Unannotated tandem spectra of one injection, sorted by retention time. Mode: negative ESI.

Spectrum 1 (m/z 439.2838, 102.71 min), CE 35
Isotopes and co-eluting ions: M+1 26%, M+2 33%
       m/z     height
   209.113       18.3
   379.673       21.8
   381.272       21.6
   395.221       16.5
   397.434       75.6
   405.308       17.2
   407.429       14.4
   412.488       11.6
   422.228       16.0
   423.370      100.0

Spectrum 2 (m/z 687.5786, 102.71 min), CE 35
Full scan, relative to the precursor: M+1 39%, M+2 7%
       m/z     height
   581.144        5.3
   642.790      100.0
   670.562        6.7

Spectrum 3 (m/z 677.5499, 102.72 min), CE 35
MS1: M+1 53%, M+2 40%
       m/z     height
   520.767       28.9
   579.646       25.1
   594.389       47.9
   615.945       37.3
   634.491       49.7
   642.186       23.2
   647.700       19.8
   659.688       20.2
   660.606      100.0
   664.925       25.1

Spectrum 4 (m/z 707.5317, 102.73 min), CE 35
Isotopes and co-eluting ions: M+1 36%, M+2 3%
       m/z     height
   299.322       27.6
   300.316       18.8
   387.459      100.0
   457.405       12.1
   653.469       28.7
   655.495       32.1
   662.914       12.6
   665.634       14.8
   673.265       30.2
   691.642       36.4

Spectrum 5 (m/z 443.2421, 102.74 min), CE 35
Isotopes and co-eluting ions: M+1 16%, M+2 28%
       m/z     height
   237.271       13.6
   293.103       12.5
   311.221       17.6
   353.326       29.9
   387.396       27.5
   396.341       13.8
   399.423       44.6
   407.329      100.0
   415.491       12.2
   425.269       31.0

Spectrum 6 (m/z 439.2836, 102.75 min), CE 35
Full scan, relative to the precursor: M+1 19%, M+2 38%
       m/z     height
   170.825       12.0
   191.140       10.9
   209.057       14.5
   381.277       11.1
   383.385       19.7
   387.191       14.1
   395.055       19.4
   396.310       19.9
   397.269       63.1
   423.242      100.0

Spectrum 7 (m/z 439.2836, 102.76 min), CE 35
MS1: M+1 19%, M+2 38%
       m/z     height
   171.100       19.4
   173.092       19.9
   208.997       18.2
   351.405       38.3
   357.266       16.2
   394.363       19.3
   395.328       42.8
   397.272       80.8
   421.916       25.4
   423.399      100.0

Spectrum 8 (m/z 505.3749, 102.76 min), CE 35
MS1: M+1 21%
       m/z     height
   459.532      100.0
   461.324        8.8
   469.300        8.7
   487.267        6.8

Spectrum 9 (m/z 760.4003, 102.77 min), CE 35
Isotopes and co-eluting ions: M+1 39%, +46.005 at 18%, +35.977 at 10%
       m/z     height
   507.393       77.6
   534.305       46.1
   535.319       19.4
   682.484       18.0
   703.551       18.4
   713.706       50.7
   716.477      100.0
   742.388       24.1
   743.758       50.7
   745.733       72.1

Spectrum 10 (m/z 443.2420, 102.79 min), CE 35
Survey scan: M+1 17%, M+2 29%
       m/z     height
   210.183       16.9
   293.064       16.3
   381.326       12.4
   382.462       11.0
   389.474       10.5
   398.425       24.1
   399.428       59.9
   407.429      100.0
   415.265       14.8
   425.427       37.0

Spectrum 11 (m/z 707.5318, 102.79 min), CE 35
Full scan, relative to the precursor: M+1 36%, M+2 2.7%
       m/z     height
   299.363      100.0
   300.283       53.4
   646.694       12.8
   652.492       14.5
   654.515       30.7
   664.054       21.7
   672.264       16.2
   690.779       29.7
   691.602       14.3
   693.717       12.6

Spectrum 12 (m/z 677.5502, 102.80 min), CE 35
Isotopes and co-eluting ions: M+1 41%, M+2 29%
       m/z     height
   476.169       38.6
   504.513       22.0
   580.032       35.1
   614.421       24.8
   616.173       47.6
   631.993       88.9
   634.789       64.4
   641.428       57.9
   642.391      100.0
   659.759       48.1

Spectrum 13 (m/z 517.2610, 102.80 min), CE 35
       m/z     height
   463.387      100.0
   498.890       11.5
   499.568       12.0
   509.318        6.1

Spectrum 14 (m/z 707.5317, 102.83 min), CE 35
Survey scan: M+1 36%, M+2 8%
       m/z     height
   299.294      100.0
   455.239       13.3
   551.913       20.4
   620.452       14.0
   649.148       19.3
   654.571       73.3
   664.047       21.3
   664.749       17.7
   671.846       15.5
   689.782       31.2

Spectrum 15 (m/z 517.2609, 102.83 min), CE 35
       m/z     height
   265.013        4.6
   417.457        5.3
   445.394        9.9
   463.371      100.0
   471.366        6.1
   473.576       14.2
   475.529       11.3
   489.465        4.8
   499.550       17.6
   501.448        5.8

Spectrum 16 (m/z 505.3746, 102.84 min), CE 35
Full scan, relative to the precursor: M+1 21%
       m/z     height
   447.512        4.3
   459.436      100.0
   461.278       13.9
   487.512       16.9

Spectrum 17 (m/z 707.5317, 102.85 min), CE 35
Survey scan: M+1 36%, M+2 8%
       m/z     height
   300.359        7.1
   387.310      100.0
   649.844        5.1
   653.210       14.1
   655.445       35.3
   665.815        6.1
   666.529        6.0
   673.499       14.2
   691.119        6.6
   691.726        6.4

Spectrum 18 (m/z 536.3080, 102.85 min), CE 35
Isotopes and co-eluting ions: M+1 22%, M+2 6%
       m/z     height
   282.932       17.7
   449.445       39.7
   475.463       44.3
   491.153       10.3
   493.427       68.8
   509.454       13.3
   519.294       49.5
   520.001        8.9
   521.534      100.0
   522.476       22.5

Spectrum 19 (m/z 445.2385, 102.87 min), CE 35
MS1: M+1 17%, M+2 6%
       m/z     height
   353.234       10.7
   381.149      100.0
   399.268        9.0
   400.204       10.3
   401.253       16.4
   407.353       12.8
   408.456       10.8
   409.473       27.0
   426.440        8.3
   427.276       22.1

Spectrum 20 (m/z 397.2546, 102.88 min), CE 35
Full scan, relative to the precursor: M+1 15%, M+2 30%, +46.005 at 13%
       m/z     height
   313.331        5.1
   325.365      100.0
   331.395        5.1
   343.329       90.6
   353.331       21.0
   361.172        5.0
   369.347        5.4
   379.321       21.4

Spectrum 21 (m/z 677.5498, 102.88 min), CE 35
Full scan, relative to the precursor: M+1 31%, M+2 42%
       m/z     height
   542.270       29.0
   551.420       49.2
   599.604       34.3
   617.473       75.2
   625.324       43.9
   634.641       29.0
   635.402       97.9
   643.430       40.6
   661.295      100.0
   662.017       39.7

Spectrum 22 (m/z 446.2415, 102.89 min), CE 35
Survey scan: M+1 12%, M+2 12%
       m/z     height
   145.091       33.4
   319.025       33.2
   400.718       36.3
   401.448       80.0
   402.674       63.1
   413.964       49.7
   427.477       63.4
   428.775       57.9
   429.455       38.5
   431.320      100.0

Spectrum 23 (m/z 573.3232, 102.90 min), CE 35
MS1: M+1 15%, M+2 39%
       m/z     height
   519.492      100.0
   520.683       13.3
   521.567       51.9
   557.387        4.1

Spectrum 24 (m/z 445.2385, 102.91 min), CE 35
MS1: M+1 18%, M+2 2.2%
       m/z     height
   381.100      100.0
   383.421       14.0
   399.297       14.3
   401.269       18.2
   407.502       17.7
   408.499        9.8
   409.452       15.6
   413.135       12.1
   426.409       14.3
   427.246       10.6

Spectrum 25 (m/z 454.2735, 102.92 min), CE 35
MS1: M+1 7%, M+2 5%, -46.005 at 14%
       m/z     height
   407.462       10.0
   408.378      100.0
   436.220        4.8

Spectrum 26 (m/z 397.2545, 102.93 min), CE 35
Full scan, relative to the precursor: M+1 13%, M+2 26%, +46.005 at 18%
       m/z     height
   267.248        7.8
   313.337        9.0
   325.317      100.0
   330.849        7.8
   335.404       16.8
   343.405       98.6
   353.383       25.5
   363.238        5.8
   367.285        9.9
   379.376       50.8

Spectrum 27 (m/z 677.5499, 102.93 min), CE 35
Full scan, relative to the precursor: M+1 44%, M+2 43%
       m/z     height
   269.293       31.2
   593.217       71.3
   597.417       13.9
   601.669       16.0
   605.475       14.9
   613.133      100.0
   617.470       14.9
   633.598       49.9
   639.505       16.7
   659.671       54.0

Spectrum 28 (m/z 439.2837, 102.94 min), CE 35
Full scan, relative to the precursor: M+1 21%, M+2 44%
       m/z     height
   172.906       42.1
   259.150       13.3
   347.220       42.3
   379.262       18.9
   387.331       15.9
   395.273       34.0
   397.177      100.0
   409.858       14.3
   413.346       20.3
   423.366       61.3

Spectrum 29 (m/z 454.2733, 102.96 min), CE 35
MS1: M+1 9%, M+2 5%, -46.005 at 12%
       m/z     height
   407.399       21.7
   408.357      100.0
   436.002        5.2

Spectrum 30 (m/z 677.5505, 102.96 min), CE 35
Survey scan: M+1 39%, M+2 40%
       m/z     height
   479.439        9.7
   527.303        7.8
   562.537       12.3
   593.045       47.1
   613.090      100.0
   631.031       23.1
   631.716       14.7
   632.708        6.9
   641.374       14.9
   659.647       63.6

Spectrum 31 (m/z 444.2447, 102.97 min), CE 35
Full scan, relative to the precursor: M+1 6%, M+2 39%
       m/z     height
   291.328       18.2
   387.441       43.0
   389.714       19.2
   399.312       68.5
   400.268       48.2
   407.341      100.0
   408.358       26.8
   425.297       34.9
   426.328       16.4
   441.268       17.4

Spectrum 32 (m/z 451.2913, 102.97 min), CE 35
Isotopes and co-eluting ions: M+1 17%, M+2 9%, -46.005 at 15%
       m/z     height
   405.358      100.0
   415.211       10.1
   433.365        7.3

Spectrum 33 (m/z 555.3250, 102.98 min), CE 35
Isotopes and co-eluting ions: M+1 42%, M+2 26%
       m/z     height
   319.280       42.5
   423.184       21.7
   443.349       23.9
   487.323       34.0
   493.517       29.2
   501.107       21.0
   509.801       73.4
   511.608       41.4
   519.061       43.0
   537.450      100.0

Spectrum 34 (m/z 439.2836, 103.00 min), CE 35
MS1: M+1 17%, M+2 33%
       m/z     height
   271.172        9.5
   313.168        7.0
   364.440       10.2
   377.333       34.1
   379.423        9.2
   380.818        7.7
   393.207       18.6
   395.294      100.0
   421.297       79.7
   422.167        9.5

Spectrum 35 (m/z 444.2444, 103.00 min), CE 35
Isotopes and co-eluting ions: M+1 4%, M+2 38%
       m/z     height
   261.950       22.8
   330.232       18.6
   353.784       67.2
   381.316       26.3
   387.027       23.6
   387.949       29.6
   408.376      100.0
   425.416       31.3
   426.319       27.2
   439.424       36.0

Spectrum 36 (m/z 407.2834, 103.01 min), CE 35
       m/z     height
   389.355      100.0

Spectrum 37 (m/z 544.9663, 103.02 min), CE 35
       m/z     height
   405.357        6.8
   472.261        6.1
   481.065      100.0
   498.303        7.2
   499.253       52.2
   500.273       36.9
   501.503       17.1
   509.589        4.2
   526.507       13.0
   527.421       22.0

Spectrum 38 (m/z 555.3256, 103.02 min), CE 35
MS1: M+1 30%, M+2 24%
       m/z     height
   367.330       21.3
   401.149       22.4
   467.405       18.2
   479.429       22.8
   483.661       41.4
   493.436       43.3
   511.447       71.2
   519.236       20.4
   525.484       25.2
   537.404      100.0

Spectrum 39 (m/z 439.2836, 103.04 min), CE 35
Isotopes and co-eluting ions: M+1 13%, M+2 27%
       m/z     height
   145.083        4.8
   199.140        4.8
   259.270        7.6
   268.906        7.6
   349.312        6.3
   385.287        6.7
   395.453       17.2
   403.373       16.3
   411.471       10.0
   421.330      100.0

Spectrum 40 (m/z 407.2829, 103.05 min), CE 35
       m/z     height
   389.348      100.0

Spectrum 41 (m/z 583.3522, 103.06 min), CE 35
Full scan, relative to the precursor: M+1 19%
       m/z     height
   241.269      100.0
   341.279       69.3
   455.465       28.5
   474.855       22.9
   529.232       26.3
   547.276       37.1
   551.596       21.0
   554.115       32.2
   555.472       25.3
   565.319       74.0

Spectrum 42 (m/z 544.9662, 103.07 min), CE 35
       m/z     height
   481.082      100.0
   499.266       29.0
   500.284       13.5
   501.269       10.7
   526.466        6.9
   527.339       11.2

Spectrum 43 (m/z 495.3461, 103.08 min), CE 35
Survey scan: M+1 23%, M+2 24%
       m/z     height
   431.097      100.0
   435.025        5.8
   451.523       11.9
   457.547        5.0
   476.830       10.3
   477.465       29.8
   478.536        6.0
   479.270        7.1

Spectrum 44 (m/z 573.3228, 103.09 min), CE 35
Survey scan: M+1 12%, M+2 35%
       m/z     height
   519.544      100.0
   555.527        5.5

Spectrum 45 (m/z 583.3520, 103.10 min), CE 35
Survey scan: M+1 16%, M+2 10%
       m/z     height
   241.240      100.0
   317.281       10.6
   341.219       57.8
   471.720       13.6
   477.475       10.2
   486.529       11.3
   496.579       15.1
   527.494       11.9
   547.889       10.3
   565.466       67.1

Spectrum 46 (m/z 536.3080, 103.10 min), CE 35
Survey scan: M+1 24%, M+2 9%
       m/z     height
   463.900       15.4
   475.576        9.3
   491.393       15.6
   492.935       16.8
   493.716       27.4
   509.167        9.5
   517.997       13.9
   519.328      100.0
   521.272       95.3
   522.536       31.9

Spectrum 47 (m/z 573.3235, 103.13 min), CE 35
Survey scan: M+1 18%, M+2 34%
       m/z     height
   519.539      100.0

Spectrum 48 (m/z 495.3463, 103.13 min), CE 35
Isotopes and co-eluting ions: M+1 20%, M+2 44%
       m/z     height
   231.134        4.3
   431.027      100.0
   451.536        9.1
   457.138        7.9
   476.553       10.7
   477.482       47.5
   478.449       11.9
   479.353        4.2
   480.304       10.7
   495.349        5.8

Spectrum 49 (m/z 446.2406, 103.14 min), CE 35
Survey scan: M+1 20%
       m/z     height
   358.266       49.8
   381.135       29.0
   382.012       37.7
   401.477       54.8
   408.325      100.0
   410.382       45.6
   413.786       17.9
   427.447       41.1
   428.881       66.0
   431.313       90.0

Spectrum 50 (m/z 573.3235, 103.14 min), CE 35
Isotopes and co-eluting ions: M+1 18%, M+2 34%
       m/z     height
   520.494      100.0
   556.406        8.2

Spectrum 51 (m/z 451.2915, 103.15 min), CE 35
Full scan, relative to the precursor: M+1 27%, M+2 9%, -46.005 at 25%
       m/z     height
   405.437      100.0
   415.318        5.7
   433.354       14.3

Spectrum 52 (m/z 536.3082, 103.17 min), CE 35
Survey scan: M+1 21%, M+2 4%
       m/z     height
   283.278       39.2
   297.063       29.2
   327.277       39.4
   468.342       40.8
   490.367      100.0
   491.360       31.5
   517.603       68.6
   518.568       60.8
   519.549       96.8
   520.289       37.6

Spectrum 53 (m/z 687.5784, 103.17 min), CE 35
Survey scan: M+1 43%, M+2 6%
       m/z     height
   641.678      100.0

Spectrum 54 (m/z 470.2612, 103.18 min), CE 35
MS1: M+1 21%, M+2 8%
       m/z     height
   341.119        7.3
   407.453        6.3
   426.277      100.0
   441.892        7.8
   451.349       58.8
   452.319       52.6
   453.385        6.5

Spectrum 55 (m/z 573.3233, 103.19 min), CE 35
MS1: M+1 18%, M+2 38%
       m/z     height
   520.479      100.0
   529.999        6.0
   555.839        4.7

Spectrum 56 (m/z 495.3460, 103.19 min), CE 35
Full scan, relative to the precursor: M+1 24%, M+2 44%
       m/z     height
   315.331       34.8
   387.453       25.2
   437.424       38.6
   451.451       19.5
   461.539       22.4
   478.669       31.9
   479.432      100.0
   480.440       36.9
   481.731       36.5
   482.588       35.4

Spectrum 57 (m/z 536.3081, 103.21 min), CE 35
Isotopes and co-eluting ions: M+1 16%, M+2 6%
       m/z     height
   258.745       14.1
   427.370       22.6
   456.981       21.2
   477.556       17.0
   492.310       16.1
   517.241       34.2
   518.400       43.5
   519.467       27.5
   520.653       38.2
   521.498      100.0

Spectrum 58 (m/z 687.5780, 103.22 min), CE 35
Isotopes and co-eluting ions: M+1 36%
       m/z     height
   641.709      100.0
   643.492        5.1

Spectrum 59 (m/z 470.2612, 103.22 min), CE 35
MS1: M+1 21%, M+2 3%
       m/z     height
   426.243      100.0
   439.487        7.8
   451.385       76.7
   452.344       44.7
   453.429        9.3
   455.183        6.3

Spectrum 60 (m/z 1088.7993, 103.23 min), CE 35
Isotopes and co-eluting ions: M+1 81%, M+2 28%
       m/z     height
   650.196       25.0
   758.685       22.8
   759.619       31.5
   823.115       14.2
   840.447       14.7
  1042.525      100.0
  1043.327       14.6
  1043.958       82.1
  1056.990       12.4
  1071.094       25.6

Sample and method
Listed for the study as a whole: Petroselinum crispum, blank sample
MS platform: LTQ-FT (Thermo Fisher Scientific)
Run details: cultivar: Paramount; treatment: cultivation shelf grown; organism: Petroselinum crispum; tissue: root
Study: LC-MS analysis of parsley
Repository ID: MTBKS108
